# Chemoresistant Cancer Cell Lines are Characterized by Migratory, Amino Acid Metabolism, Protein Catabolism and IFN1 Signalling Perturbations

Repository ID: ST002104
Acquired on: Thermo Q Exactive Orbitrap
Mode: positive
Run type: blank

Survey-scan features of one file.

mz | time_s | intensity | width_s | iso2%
146.965 | 1420 | 1.3e5 | 10 | -
146.933 | 1420 | 8.7e4 | 50 | -
203.053 | 1420 | 7.6e4 | 5 | -
212.015 | 1421 | 1.4e5 | 9 | -
143.070 | 1421 | 9.4e4 | 11 | -
146.996 | 1422 | 1.3e5 | 20 | -
212.139 | 1422 | 8.3e4 | 10 | -
213.159 | 1422 | 7.3e4 | 8 | -
144.960 | 1423 | 2.5e5 | 9 | -
206.139 | 1423 | 1.5e5 | 32 | -
158.117 | 1423 | 1.1e5 | 9 | -
145.097 | 1423 | 8.6e4 | 13 | -
236.073 | 1423 | 7.8e4 | 25 | -
121.954 | 1423 | 7.7e4 | 9 | -
145.006 | 1423 | 2.7e5 | 5 | -
155.107 | 1423 | 8.1e4 | 17 | -
324.826 | 1424 | 1.0e5 | 62 | -
343.145 | 1424 | 9.1e4 | 8 | -
322.828 | 1424 | 8.0e4 | 12 | -
141.051 | 1424 | 7.6e4 | 9 | -
144.973 | 1425 | 4.2e5 | 94 | -
242.881 | 1425 | 3.4e5 | 150 | -
508.236 | 1425 | 9.4e4 | 6 | -
97.992 | 1426 | 9.9e5 | 11 | -
244.878 | 1426 | 3.8e5 | 153 | -
153.860 | 1426 | 9.8e4 | 57 | -
432.280 | 1426 | 9.0e4 | 18 | -
240.883 | 1426 | 7.8e4 | 15 | -
145.029 | 1427 | 1.8e5 | 8 | -
370.013 | 1427 | 8.0e4 | 10 | -
133.960 | 1427 | 8.0e4 | 4 | -
88.076 | 1428 | 1.9e5 | 6 | -
376.342 | 1429 | 9.6e4 | 25 | -
139.123 | 1430 | 2.6e5 | 171 | -
193.134 | 1430 | 9.1e4 | 27 | -
204.168 | 1430 | 8.3e4 | 9 | -
258.155 | 1430 | 8.2e4 | 21 | -
240.925 | 1430 | 7.7e4 | 12 | -
246.876 | 1431 | 1.6e5 | 70 | -
212.012 | 1431 | 1.5e5 | 11 | -
145.004 | 1432 | 2.3e5 | 12 | -
212.135 | 1432 | 2.0e5 | 18 | -
144.936 | 1432 | 1.9e5 | 46 | -
302.844 | 1432 | 8.3e4 | 15 | -
111.044 | 1432 | 7.6e4 | 8 | -
145.049 | 1432 | 7.2e4 | 14 | -
683.319 | 1432 | 7.2e4 | 15 | -
229.155 | 1433 | 1.1e5 | 70 | -
138.055 | 1433 | 1.1e5 | 40 | -
417.774 | 1433 | 9.6e4 | 55 | -
349.265 | 1434 | 3.6e5 | 4 | -
146.993 | 1434 | 2.9e5 | 108 | -
300.706 | 1434 | 1.8e5 | 6 | -
131.962 | 1434 | 1.7e5 | 36 | -
186.149 | 1434 | 1.0e5 | 16 | -
246.946 | 1434 | 9.6e4 | 37 | -
262.907 | 1434 | 8.8e4 | 26 | -
183.138 | 1434 | 7.7e4 | 26 | -
172.133 | 1434 | 7.2e4 | 5 | -
145.026 | 1435 | 1.5e5 | 11 | -
133.968 | 1435 | 8.0e4 | 14 | -
204.123 | 1435 | 7.8e4 | 19 | -
111.092 | 1435 | 7.7e4 | 11 | -
97.991 | 1436 | 8.9e5 | 9 | -
212.018 | 1436 | 1.5e5 | 24 | -
185.117 | 1436 | 8.3e4 | 28 | -
158.097 | 1436 | 7.4e4 | 5 | -
88.076 | 1437 | 2.1e5 | 8 | -
324.866 | 1437 | 8.2e4 | 9 | -
187.127 | 1438 | 7.6e4 | 7 | -
710.077 | 1439 | 1.1e5 | 17 | -
124.097 | 1439 | 9.9e4 | 69 | -
616.427 | 1440 | 9.9e4 | 18 | -
144.960 | 1441 | 1.8e5 | 11 | -
186.157 | 1442 | 1.1e5 | 42 | -
144.102 | 1442 | 9.8e4 | 11 | -
400.244 | 1442 | 7.1e4 | 21 | -
143.040 | 1443 | 3.7e5 | 161 | -
333.811 | 1443 | 1.3e5 | 49 | -
621.317 | 1443 | 1.3e5 | 8 | -
234.134 | 1443 | 1.3e5 | 42 | -
324.826 | 1443 | 1.0e5 | 12 | -
432.280 | 1443 | 8.1e4 | 43 | -
169.086 | 1443 | 7.6e4 | 7 | -
240.143 | 1443 | 7.2e4 | 9 | -
144.967 | 1444 | 3.6e5 | 5 | -
418.291 | 1444 | 2.1e5 | 51 | -
212.176 | 1444 | 2.0e5 | 23 | -
145.028 | 1444 | 2.0e5 | 38 | -
146.964 | 1444 | 1.4e5 | 10 | -
172.097 | 1444 | 1.4e5 | 68 | -
122.970 | 1444 | 1.3e5 | 7 | -
147.000 | 1444 | 1.2e5 | 11 | -
241.916 | 1444 | 1.2e5 | 29 | -
147.028 | 1444 | 8.7e4 | 63 | -
149.014 | 1444 | 8.5e4 | 7 | -
240.882 | 1444 | 8.4e4 | 19 | -
233.955 | 1444 | 7.2e4 | 8 | -
212.062 | 1445 | 3.4e5 | 21 | -
212.123 | 1445 | 3.0e5 | 17 | -
146.996 | 1445 | 1.5e5 | 13 | -
146.961 | 1445 | 1.4e5 | 31 | -
162.913 | 1445 | 9.3e4 | 12 | -
208.133 | 1445 | 9.3e4 | 11 | -
130.933 | 1445 | 8.2e4 | 10 | -
204.168 | 1446 | 1.1e5 | 10 | -
322.867 | 1446 | 7.0e4 | 10 | -
250.188 | 1447 | 9.6e4 | 85 | -
143.071 | 1447 | 8.9e4 | 19 | -
158.117 | 1447 | 8.7e4 | 33 | -
258.155 | 1448 | 9.4e4 | 33 | -
174.113 | 1450 | 9.1e4 | 18 | -
227.187 | 1450 | 8.8e4 | 8 | -
154.087 | 1450 | 8.5e4 | 30 | -
186.149 | 1450 | 8.3e4 | 15 | -
145.097 | 1450 | 8.2e4 | 19 | -
92.058 | 1450 | 7.3e4 | 37 | -
100.112 | 1451 | 1.1e5 | 27 | -
520.333 | 1451 | 8.6e4 | 17 | -
133.960 | 1451 | 8.3e4 | 11 | -
331.813 | 1451 | 8.2e4 | 11 | -
256.165 | 1452 | 1.0e5 | 38 | -
168.147 | 1452 | 9.8e4 | 7 | -
710.076 | 1453 | 1.1e5 | 6 | -
146.962 | 1454 | 1.2e5 | 6 | -
167.107 | 1454 | 1.0e5 | 18 | -
302.844 | 1454 | 1.0e5 | 13 | -
127.087 | 1454 | 7.0e4 | 10 | -
142.086 | 1455 | 9.6e4 | 17 | -
149.013 | 1455 | 8.3e4 | 56 | -
178.131 | 1455 | 7.7e4 | 6 | -
124.039 | 1456 | 1.1e5 | 7 | -
160.097 | 1457 | 1.0e5 | 106 | -
201.924 | 1457 | 8.1e4 | 29 | -
145.005 | 1458 | 1.8e5 | 6 | -
212.112 | 1459 | 4.5e5 | 49 | -
198.001 | 1459 | 1.7e5 | 51 | -
709.934 | 1459 | 1.5e5 | 20 | -
169.086 | 1459 | 9.9e4 | 23 | -
279.159 | 1459 | 8.9e4 | 20 | -
119.040 | 1460 | 5.4e5 | 207 | -
88.076 | 1460 | 2.2e5 | 22 | -
144.999 | 1460 | 1.9e5 | 6 | -
212.009 | 1460 | 1.7e5 | 18 | -
144.934 | 1460 | 1.3e5 | 17 | -
145.049 | 1460 | 9.6e4 | 11 | -
621.445 | 1460 | 1.7e5 | 7 | -
102.013 | 1460 | 9.9e4 | 120 | -
193.134 | 1460 | 8.7e4 | 13 | -
241.916 | 1460 | 7.9e4 | 8 | -
221.898 | 1461 | 8.5e4 | 10 | -
300.706 | 1462 | 1.1e5 | 10 | -
121.953 | 1462 | 8.7e4 | 12 | -
97.991 | 1463 | 9.6e5 | 23 | -
227.187 | 1463 | 8.8e4 | 33 | -
197.017 | 1464 | 1.5e5 | 50 | -
246.133 | 1465 | 1.0e5 | 47 | -
141.051 | 1465 | 7.7e4 | 10 | -
185.118 | 1465 | 7.5e4 | 23 | -
88.076 | 1466 | 2.2e5 | 7 | -
143.070 | 1466 | 1.0e5 | 43 | -
166.050 | 1466 | 9.8e4 | 27 | -
169.872 | 1466 | 7.6e4 | 21 | -
212.056 | 1467 | 2.6e5 | 15 | -
212.017 | 1468 | 1.6e5 | 12 | -
144.938 | 1468 | 1.4e5 | 13 | -
621.320 | 1468 | 7.1e4 | 7 | -
245.186 | 1469 | 1.4e5 | 64 | -
144.102 | 1469 | 1.1e5 | 19 | -
146.991 | 1470 | 1.6e5 | 38 | -
100.076 | 1471 | 8.5e4 | 17 | -
423.184 | 1471 | 8.1e4 | 18 | -
300.265 | 1471 | 7.6e4 | 8 | -
88.076 | 1472 | 1.9e5 | 10 | -
186.149 | 1472 | 7.2e4 | 15 | -
212.050 | 1473 | 1.4e5 | 11 | -
212.147 | 1473 | 9.1e4 | 67 | -
168.147 | 1473 | 8.8e4 | 5 | -
174.076 | 1473 | 8.0e4 | 26 | -
133.960 | 1473 | 7.6e4 | 9 | -
190.108 | 1474 | 3.0e5 | 211 | -
167.106 | 1474 | 9.6e4 | 11 | -
383.218 | 1474 | 8.0e4 | 9 | -
422.744 | 1474 | 7.2e4 | 9 | -
239.139 | 1475 | 3.0e5 | 214 | -
221.117 | 1475 | 7.6e4 | 4 | -
145.001 | 1476 | 2.8e5 | 23 | -
144.935 | 1476 | 1.7e5 | 23 | -
144.959 | 1476 | 1.6e5 | 18 | -
147.000 | 1476 | 1.3e5 | 23 | -
621.694 | 1476 | 9.6e4 | 9 | -
221.898 | 1476 | 8.3e4 | 9 | -
324.866 | 1476 | 8.0e4 | 72 | -
189.113 | 1476 | 7.5e4 | 21 | -
212.139 | 1477 | 1.0e5 | 10 | -
146.932 | 1477 | 7.2e4 | 8 | -
97.992 | 1479 | 9.6e5 | 14 | -
145.027 | 1479 | 1.3e5 | 15 | -
146.965 | 1479 | 1.1e5 | 26 | -
184.073 | 1479 | 1.0e5 | 14 | -
158.097 | 1479 | 8.9e4 | 16 | -
130.933 | 1479 | 8.8e4 | 18 | -
121.953 | 1479 | 8.4e4 | 6 | -
176.962 | 1480 | 2.8e5 | 196 | -
258.155 | 1480 | 1.0e5 | 31 | -
158.117 | 1480 | 9.5e4 | 66 | -
196.133 | 1480 | 9.3e4 | 14 | -
400.244 | 1480 | 7.9e4 | 10 | -
97.992 | 1481 | 1.0e6 | 8 | -
317.042 | 1481 | 8.3e4 | 23 | -
193.134 | 1481 | 8.3e4 | 21 | -
142.086 | 1481 | 7.8e4 | 12 | -
244.948 | 1482 | 1.1e5 | 84 | -
106.086 | 1483 | 3.5e5 | 52 | -
144.998 | 1483 | 2.2e5 | 24 | -
324.826 | 1483 | 1.1e5 | 19 | -
127.076 | 1483 | 8.0e4 | 21 | -
315.043 | 1484 | 1.6e5 | 38 | -
204.123 | 1484 | 9.9e4 | 57 | -
621.444 | 1484 | 9.5e4 | 6 | -
120.024 | 1486 | 2.1e5 | 156 | -
146.934 | 1487 | 8.1e4 | 32 | -
220.948 | 1487 | 7.5e4 | 13 | -
212.177 | 1488 | 2.0e5 | 15 | -
186.149 | 1488 | 7.6e4 | 15 | -
145.030 | 1489 | 1.3e5 | 44 | -
322.867 | 1489 | 9.2e4 | 7 | -
141.051 | 1489 | 8.2e4 | 29 | -
202.922 | 1489 | 8.1e4 | 28 | -
212.112 | 1490 | 5.1e5 | 103 | -
709.933 | 1490 | 1.4e5 | 12 | -
169.872 | 1490 | 9.5e4 | 13 | -
153.860 | 1490 | 8.6e4 | 81 | -
211.903 | 1490 | 7.5e4 | 22 | -
97.991 | 1491 | 1.0e6 | 8 | -
275.935 | 1492 | 7.4e4 | 10 | -
174.076 | 1492 | 7.1e4 | 5 | -
145.004 | 1493 | 1.2e5 | 5 | -
129.055 | 1493 | 8.3e4 | 30 | -
115.087 | 1493 | 7.6e4 | 11 | -
201.924 | 1494 | 8.2e4 | 26 | -
173.017 | 1495 | 8.8e4 | 23 | -
212.018 | 1496 | 1.8e5 | 21 | -
376.342 | 1496 | 1.2e5 | 52 | -
146.996 | 1497 | 1.0e5 | 31 | -
216.160 | 1497 | 8.1e4 | 8 | -
97.991 | 1499 | 9.5e5 | 7 | -
147.001 | 1499 | 7.7e4 | 12 | -
250.188 | 1499 | 9.4e4 | 66 | -
229.155 | 1501 | 1.2e5 | 37 | -
221.898 | 1502 | 8.2e4 | 16 | -
198.906 | 1502 | 7.3e4 | 18 | -
97.991 | 1503 | 9.4e5 | 13 | -
88.076 | 1503 | 2.4e5 | 29 | -
212.050 | 1503 | 9.3e4 | 9 | -
212.062 | 1504 | 5.2e5 | 11 | -
144.963 | 1504 | 3.0e5 | 11 | -
212.181 | 1504 | 1.8e5 | 25 | -
173.081 | 1504 | 1.6e5 | 21 | -
175.990 | 1504 | 1.3e5 | 24 | -
196.133 | 1504 | 7.9e4 | 12 | -
95.040 | 1505 | 1.4e5 | 41 | -
219.899 | 1505 | 9.8e4 | 48 | -
227.187 | 1505 | 8.7e4 | 12 | -
215.103 | 1505 | 7.9e4 | 38 | -
212.123 | 1506 | 3.9e5 | 25 | -
212.135 | 1506 | 3.0e5 | 11 | -
212.176 | 1506 | 2.1e5 | 11 | -
145.004 | 1506 | 1.9e5 | 33 | -
146.961 | 1506 | 1.5e5 | 13 | -
147.003 | 1506 | 8.1e4 | 8 | -
277.180 | 1506 | 7.1e4 | 11 | -
201.924 | 1509 | 7.8e4 | 5 | -
106.967 | 1510 | 7.0e4 | 19 | -
144.936 | 1511 | 1.3e5 | 80 | -
246.946 | 1511 | 1.0e5 | 44 | -
202.922 | 1511 | 9.3e4 | 16 | -
88.076 | 1512 | 2.6e5 | 18 | -
231.134 | 1512 | 1.1e5 | 158 | -
299.712 | 1512 | 9.9e4 | 5 | -
178.131 | 1512 | 7.4e4 | 28 | -
125.107 | 1513 | 9.9e4 | 52 | -
357.282 | 1514 | 1.1e5 | 115 | -
212.147 | 1514 | 1.0e5 | 18 | -
279.159 | 1514 | 8.2e4 | 28 | -
564.359 | 1514 | 7.5e4 | 14 | -
212.128 | 1515 | 3.8e5 | 13 | -
212.055 | 1515 | 3.0e5 | 15 | -
144.960 | 1515 | 1.8e5 | 13 | -
616.427 | 1515 | 9.9e4 | 54 | -
313.274 | 1516 | 1.1e5 | 19 | -
104.107 | 1516 | 1.0e5 | 15 | -
201.924 | 1516 | 7.1e4 | 8 | -
324.826 | 1517 | 8.3e4 | 8 | -
423.183 | 1517 | 8.3e4 | 34 | -
476.306 | 1517 | 7.2e4 | 15 | -
144.102 | 1518 | 1.0e5 | 43 | -
258.155 | 1518 | 7.3e4 | 7 | -
218.950 | 1520 | 1.3e5 | 39 | -
277.180 | 1520 | 9.8e4 | 6 | -
141.983 | 1520 | 8.0e4 | 9 | -
122.961 | 1520 | 7.7e4 | 17 | -
144.939 | 1521 | 1.0e5 | 10 | -
115.087 | 1521 | 8.1e4 | 7 | -
156.102 | 1521 | 7.2e4 | 7 | -
348.311 | 1522 | 2.9e5 | 115 | -
185.118 | 1523 | 9.6e4 | 6 | -
212.062 | 1524 | 4.1e5 | 13 | -
146.960 | 1524 | 1.2e5 | 20 | -
167.107 | 1524 | 9.3e4 | 34 | -
256.165 | 1524 | 8.8e4 | 34 | -
147.002 | 1524 | 7.6e4 | 25 | -
331.284 | 1525 | 1.8e5 | 37 | -
155.107 | 1525 | 1.1e5 | 35 | -
211.903 | 1526 | 8.7e4 | 12 | -
169.086 | 1526 | 8.4e4 | 21 | -
258.155 | 1528 | 1.0e5 | 25 | -
236.073 | 1528 | 1.0e5 | 111 | -
157.028 | 1528 | 8.6e4 | 79 | -
138.985 | 1529 | 5.7e5 | 133 | -
88.075 | 1529 | 2.3e5 | 6 | -
144.961 | 1529 | 1.4e5 | 4 | -
219.899 | 1529 | 8.5e4 | 22 | -
100.076 | 1529 | 8.3e4 | 10 | -
143.107 | 1529 | 7.9e4 | 13 | -
300.204 | 1530 | 5.3e5 | 25 | -
140.981 | 1530 | 4.5e5 | 119 | -
340.761 | 1530 | 3.5e5 | 4 | -
162.076 | 1530 | 2.5e5 | 13 | -
212.172 | 1530 | 2.1e5 | 23 | -
95.040 | 1530 | 1.8e5 | 25 | -
101.954 | 1530 | 1.4e5 | 13 | -
114.055 | 1530 | 1.3e5 | 32 | -
145.026 | 1530 | 1.3e5 | 42 | -
176.924 | 1530 | 9.9e4 | 38 | -
107.070 | 1530 | 9.4e4 | 30 | -
118.050 | 1530 | 9.1e4 | 13 | -
308.218 | 1530 | 9.0e4 | 22 | -
101.071 | 1530 | 8.1e4 | 9 | -
212.178 | 1534 | 2.0e5 | 8 | -
144.963 | 1534 | 1.5e5 | 14 | -
357.282 | 1534 | 9.1e4 | 41 | -
246.133 | 1534 | 7.7e4 | 24 | -
188.128 | 1535 | 1.1e5 | 190 | -
324.866 | 1535 | 7.3e4 | 12 | -
158.081 | 1537 | 9.7e4 | 17 | -
101.071 | 1537 | 8.3e4 | 4 | -
216.160 | 1538 | 8.9e4 | 13 | -
256.942 | 1538 | 7.9e4 | 22 | -
173.017 | 1538 | 7.8e4 | 9 | -
241.154 | 1539 | 2.6e5 | 163 | -
88.076 | 1539 | 2.3e5 | 21 | -
166.050 | 1540 | 9.1e4 | 15 | -
198.906 | 1540 | 8.7e4 | 27 | -
324.826 | 1540 | 8.5e4 | 27 | -
97.991 | 1541 | 1.0e6 | 7 | -
520.333 | 1541 | 7.0e4 | 22 | -
300.706 | 1542 | 1.1e5 | 40 | -
333.811 | 1542 | 9.4e4 | 74 | -
211.903 | 1543 | 7.6e4 | 8 | -
127.087 | 1544 | 7.1e4 | 11 | -
144.938 | 1546 | 1.2e5 | 39 | -
136.022 | 1547 | 1.2e5 | 51 | -
96.024 | 1547 | 1.2e5 | 99 | -
142.980 | 1548 | 2.4e5 | 140 | -
212.051 | 1549 | 1.0e5 | 12 | -
122.961 | 1549 | 1.0e5 | 5 | -
157.086 | 1549 | 7.6e4 | 10 | -
198.097 | 1550 | 8.5e4 | 12 | -
169.086 | 1550 | 7.9e4 | 6 | -
91.938 | 1550 | 7.1e4 | 5 | -
186.149 | 1551 | 9.4e4 | 19 | -
185.118 | 1551 | 8.8e4 | 48 | -
104.959 | 1551 | 8.8e4 | 70 | -
212.181 | 1552 | 1.6e5 | 10 | -
146.992 | 1552 | 1.3e5 | 12 | -
246.133 | 1552 | 9.8e4 | 12 | -
198.001 | 1552 | 7.4e4 | 17 | -
97.991 | 1553 | 9.1e5 | 11 | -
115.087 | 1554 | 7.2e4 | 57 | -
149.133 | 1555 | 2.1e5 | 76 | -
146.960 | 1555 | 1.0e5 | 12 | -
212.129 | 1557 | 3.9e5 | 11 | -
432.281 | 1557 | 8.9e4 | 8 | -
147.001 | 1557 | 7.9e4 | 11 | -
342.665 | 1557 | 7.3e4 | 16 | -
101.954 | 1558 | 1.1e5 | 34 | -
129.055 | 1558 | 8.8e4 | 64 | -
245.186 | 1559 | 1.2e5 | 32 | -
204.123 | 1559 | 8.6e4 | 15 | -
195.926 | 1560 | 7.8e4 | 5 | -
97.992 | 1561 | 1.0e6 | 12 | -
125.954 | 1561 | 9.6e5 | 287 | -
177.091 | 1561 | 1.6e5 | 55 | -
144.961 | 1563 | 2.1e5 | 9 | -
88.076 | 1563 | 1.9e5 | 11 | -
149.014 | 1563 | 1.1e5 | 25 | -
212.147 | 1563 | 8.5e4 | 23 | -
324.866 | 1563 | 7.8e4 | 28 | -
256.943 | 1563 | 7.8e4 | 4 | -
